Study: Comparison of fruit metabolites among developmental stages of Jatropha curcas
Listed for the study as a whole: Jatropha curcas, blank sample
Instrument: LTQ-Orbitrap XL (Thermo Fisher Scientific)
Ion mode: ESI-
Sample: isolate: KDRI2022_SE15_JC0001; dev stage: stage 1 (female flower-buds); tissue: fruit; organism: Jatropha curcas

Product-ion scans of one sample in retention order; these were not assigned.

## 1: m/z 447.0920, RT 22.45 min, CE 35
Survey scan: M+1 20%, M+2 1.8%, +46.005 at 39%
M/Z	Relative
285.0550	999
327.1394	37

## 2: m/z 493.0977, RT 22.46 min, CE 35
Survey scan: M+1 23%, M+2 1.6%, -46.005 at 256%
M/Z	Relative
323.1820	22
330.0771	94
331.0797	230
349.1065	42
361.2209	89
391.0235	20
447.1018	999

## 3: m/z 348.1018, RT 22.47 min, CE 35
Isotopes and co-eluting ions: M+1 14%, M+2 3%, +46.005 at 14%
M/Z	Relative
207.0659	999
304.0397	891

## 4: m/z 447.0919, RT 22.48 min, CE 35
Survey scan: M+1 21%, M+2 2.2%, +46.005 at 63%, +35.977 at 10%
M/Z	Relative
285.0637	999
327.0634	34

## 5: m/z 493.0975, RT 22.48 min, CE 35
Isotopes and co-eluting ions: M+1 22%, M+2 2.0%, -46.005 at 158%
M/Z	Relative
330.0482	40
331.1509	143
349.2304	21
361.2926	34
390.9491	21
447.0678	999

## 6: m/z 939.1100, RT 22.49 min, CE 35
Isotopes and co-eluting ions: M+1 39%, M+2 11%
M/Z	Relative
786.9210	999

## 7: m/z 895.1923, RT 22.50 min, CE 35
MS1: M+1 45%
M/Z	Relative
285.0557	159
447.0638	999

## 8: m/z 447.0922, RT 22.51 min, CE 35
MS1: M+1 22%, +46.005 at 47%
M/Z	Relative
285.0220	999
327.0605	31

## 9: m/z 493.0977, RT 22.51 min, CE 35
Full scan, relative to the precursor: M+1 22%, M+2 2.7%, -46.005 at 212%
M/Z	Relative
330.2801	50
331.1367	129
349.0788	37
390.9906	34
447.0813	999

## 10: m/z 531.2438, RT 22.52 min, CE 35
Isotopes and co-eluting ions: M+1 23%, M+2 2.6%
M/Z	Relative
369.2828	217
387.1567	999
429.1246	274
469.1392	86
487.0176	88

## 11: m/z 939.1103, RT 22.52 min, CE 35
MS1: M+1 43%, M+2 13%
M/Z	Relative
786.9066	999

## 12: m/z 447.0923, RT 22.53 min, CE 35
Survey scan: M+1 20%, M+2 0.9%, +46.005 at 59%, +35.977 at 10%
M/Z	Relative
285.0106	999
327.1682	35

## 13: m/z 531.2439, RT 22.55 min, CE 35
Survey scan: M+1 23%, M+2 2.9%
M/Z	Relative
369.2656	221
387.2229	999
429.1698	302
469.0051	81
486.9293	87

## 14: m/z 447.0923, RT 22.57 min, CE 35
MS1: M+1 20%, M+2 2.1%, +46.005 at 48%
M/Z	Relative
285.0501	999
327.0502	47

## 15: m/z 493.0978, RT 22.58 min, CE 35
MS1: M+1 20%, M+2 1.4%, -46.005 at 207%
M/Z	Relative
315.2026	47
330.1278	59
331.0514	320
391.0307	24
416.0178	32
447.0709	999
475.2304	47
478.1602	48

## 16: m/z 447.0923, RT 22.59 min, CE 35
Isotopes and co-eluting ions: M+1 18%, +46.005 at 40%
M/Z	Relative
285.0591	999
327.0504	76
357.0936	29

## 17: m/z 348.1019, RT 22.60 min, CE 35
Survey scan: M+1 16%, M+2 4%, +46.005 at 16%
M/Z	Relative
207.0475	999
304.0334	800

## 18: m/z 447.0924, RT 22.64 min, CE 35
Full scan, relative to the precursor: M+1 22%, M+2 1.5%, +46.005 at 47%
M/Z	Relative
285.0626	999
327.0285	123
357.1000	61

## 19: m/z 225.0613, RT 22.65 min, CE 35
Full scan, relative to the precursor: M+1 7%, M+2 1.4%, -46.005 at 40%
M/Z	Relative
163.1008	58
179.0276	999
181.1719	25
189.1968	23
207.0795	577

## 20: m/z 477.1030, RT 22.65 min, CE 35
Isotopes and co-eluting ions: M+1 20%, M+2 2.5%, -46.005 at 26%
M/Z	Relative
161.1261	37
163.0327	220
169.0141	628
187.1059	30
193.0348	71
205.1259	133
210.9530	114
235.0442	422
265.0835	670
271.1140	25
295.1514	21
307.1941	46
313.1463	189
314.9855	999
325.0432	73
331.0821	238
357.0754	105
387.0085	135
416.9790	600
440.9615	191
458.9954	46

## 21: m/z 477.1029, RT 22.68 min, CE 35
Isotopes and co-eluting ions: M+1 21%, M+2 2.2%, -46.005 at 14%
M/Z	Relative
163.1423	230
169.0093	638
193.0300	88
205.1356	145
211.0173	125
235.0677	429
265.0756	682
271.1259	25
295.2462	26
307.0827	52
313.1229	194
315.0302	999
325.0111	71
331.1344	228
357.0134	119
387.0273	131
416.9995	649
441.0984	213
459.0898	32

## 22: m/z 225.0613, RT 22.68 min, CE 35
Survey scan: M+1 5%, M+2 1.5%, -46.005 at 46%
M/Z	Relative
109.0057	31
163.1473	58
179.0162	999
181.0194	29
189.1191	24
207.0724	574

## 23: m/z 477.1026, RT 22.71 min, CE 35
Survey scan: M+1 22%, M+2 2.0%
M/Z	Relative
161.1248	60
163.1427	268
169.0819	891
177.1420	21
187.0450	25
193.0955	91
205.1335	190
211.0368	150
235.1444	571
253.0110	33
265.0193	844
271.1025	41
295.1386	29
307.0845	54
313.0754	246
315.0648	999
325.0722	130
331.0461	289
357.0286	110
387.0127	186
416.9603	852
441.0472	238
459.0691	36

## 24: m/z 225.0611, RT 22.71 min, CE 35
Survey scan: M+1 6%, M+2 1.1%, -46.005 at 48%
M/Z	Relative
109.0907	24
163.1940	101
179.0980	999
181.1914	40
189.2310	37
207.0659	533

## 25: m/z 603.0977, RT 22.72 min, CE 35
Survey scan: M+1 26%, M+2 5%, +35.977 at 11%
M/Z	Relative
169.0456	74
433.1409	999
451.0631	289

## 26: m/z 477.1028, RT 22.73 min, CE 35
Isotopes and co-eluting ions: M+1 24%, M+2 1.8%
M/Z	Relative
161.1425	46
163.0685	258
169.0089	813
192.9834	121
205.1268	137
211.1261	137
235.1155	517
253.1304	29
265.0038	816
271.0322	20
307.0847	52
313.1336	245
315.0625	999
324.8885	72
331.0419	275
357.0072	109
387.0254	117
417.1321	800
441.1535	232
459.0692	49

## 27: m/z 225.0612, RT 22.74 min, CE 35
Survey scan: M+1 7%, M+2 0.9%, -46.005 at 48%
M/Z	Relative
109.0909	26
163.1468	63
179.0629	999
181.1744	45
189.1611	27
207.1191	503

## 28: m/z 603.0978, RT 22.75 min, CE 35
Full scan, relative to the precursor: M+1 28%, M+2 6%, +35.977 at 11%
M/Z	Relative
169.0046	77
433.0479	999
451.0477	275

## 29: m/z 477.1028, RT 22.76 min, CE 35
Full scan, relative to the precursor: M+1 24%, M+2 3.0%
M/Z	Relative
161.1781	38
163.0761	251
169.0910	751
177.2040	21
193.0314	88
205.1613	160
211.1347	135
235.0584	491
265.0038	898
271.1858	36
307.1160	53
313.0183	222
315.1245	999
325.1714	71
331.0955	313
357.1030	116
387.0822	153
417.1099	699
441.1323	198
459.1327	37

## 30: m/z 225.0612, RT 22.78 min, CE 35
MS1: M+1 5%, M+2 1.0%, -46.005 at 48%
M/Z	Relative
163.1136	61
178.9943	999
181.1823	20
207.0429	482
